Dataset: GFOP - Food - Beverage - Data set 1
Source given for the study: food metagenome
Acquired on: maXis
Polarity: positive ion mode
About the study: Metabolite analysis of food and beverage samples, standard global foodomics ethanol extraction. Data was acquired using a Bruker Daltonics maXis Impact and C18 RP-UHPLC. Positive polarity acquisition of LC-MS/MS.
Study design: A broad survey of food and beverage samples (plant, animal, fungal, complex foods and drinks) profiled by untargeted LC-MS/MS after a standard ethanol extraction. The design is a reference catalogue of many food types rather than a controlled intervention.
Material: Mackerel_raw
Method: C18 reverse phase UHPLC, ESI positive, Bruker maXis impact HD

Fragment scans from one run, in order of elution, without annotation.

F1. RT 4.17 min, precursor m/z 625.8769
MZ=331.9525|INT=26
MZ=393.9651|INT=27
MZ=476.0016|INT=22
MZ=477.9873|INT=41
MZ=478.9921|INT=27
MZ=540.0042|INT=77
MZ=541.0093|INT=73
MZ=558.0131|INT=30
MZ=559.0230|INT=40
MZ=622.0292|INT=386
MZ=623.0317|INT=999
MZ=624.0329|INT=156

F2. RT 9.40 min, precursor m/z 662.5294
MZ=125.0013|INT=29
MZ=126.0532|INT=78
MZ=138.0541|INT=81
MZ=144.0653|INT=109
MZ=168.0648|INT=37
MZ=179.0359|INT=28
MZ=184.0735|INT=999
MZ=185.0792|INT=64
MZ=186.0782|INT=66
MZ=204.0857|INT=112
MZ=252.2676|INT=28
MZ=264.2688|INT=310
MZ=265.2727|INT=56
MZ=274.0914|INT=59
MZ=282.2832|INT=60
MZ=292.1041|INT=34
MZ=476.4796|INT=38
MZ=492.4759|INT=100
MZ=493.4930|INT=28
MZ=622.0332|INT=32

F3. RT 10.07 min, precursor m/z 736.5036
MZ=184.0733|INT=999
MZ=185.0757|INT=55
MZ=595.4722|INT=239
MZ=596.4776|INT=103
MZ=597.4872|INT=30
MZ=733.5635|INT=29
MZ=734.5641|INT=24

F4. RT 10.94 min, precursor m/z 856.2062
MZ=167.0548|INT=35
MZ=184.0733|INT=999
MZ=185.0765|INT=54
MZ=285.0138|INT=30
MZ=299.0631|INT=37
MZ=301.0610|INT=24
MZ=355.0698|INT=83
MZ=356.0733|INT=68
MZ=357.0721|INT=100
MZ=358.0700|INT=40
MZ=359.0234|INT=51
MZ=361.0295|INT=40
MZ=371.0998|INT=48
MZ=372.1016|INT=27
MZ=373.1012|INT=34
MZ=374.0995|INT=35
MZ=375.0952|INT=22
MZ=431.0853|INT=22
MZ=854.5685|INT=108
MZ=856.2070|INT=244

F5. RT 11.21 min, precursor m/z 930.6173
MZ=707.4407|INT=28
MZ=766.5006|INT=28
MZ=930.6179|INT=999

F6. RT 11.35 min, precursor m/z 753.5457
MZ=184.0714|INT=66
MZ=753.5452|INT=999

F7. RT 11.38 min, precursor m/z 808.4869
MZ=167.9798|INT=52
MZ=184.0737|INT=409
MZ=185.0773|INT=57
MZ=185.9906|INT=50
MZ=373.2157|INT=82
MZ=480.2441|INT=53
MZ=487.2217|INT=74
MZ=552.2487|INT=51
MZ=553.2488|INT=28
MZ=671.5051|INT=118
MZ=672.5106|INT=36
MZ=765.4357|INT=27
MZ=805.5602|INT=46
MZ=806.5939|INT=33
MZ=808.4883|INT=999

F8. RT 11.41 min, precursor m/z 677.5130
MZ=677.3856|INT=14
MZ=677.5128|INT=999

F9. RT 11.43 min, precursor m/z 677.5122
MZ=675.5271|INT=11
MZ=677.5133|INT=999

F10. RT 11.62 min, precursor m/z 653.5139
MZ=653.5115|INT=999
MZ=653.6260|INT=40

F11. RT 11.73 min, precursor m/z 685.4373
MZ=682.5434|INT=8
MZ=685.4377|INT=999

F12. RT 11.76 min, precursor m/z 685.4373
MZ=682.5399|INT=7
MZ=685.4376|INT=999
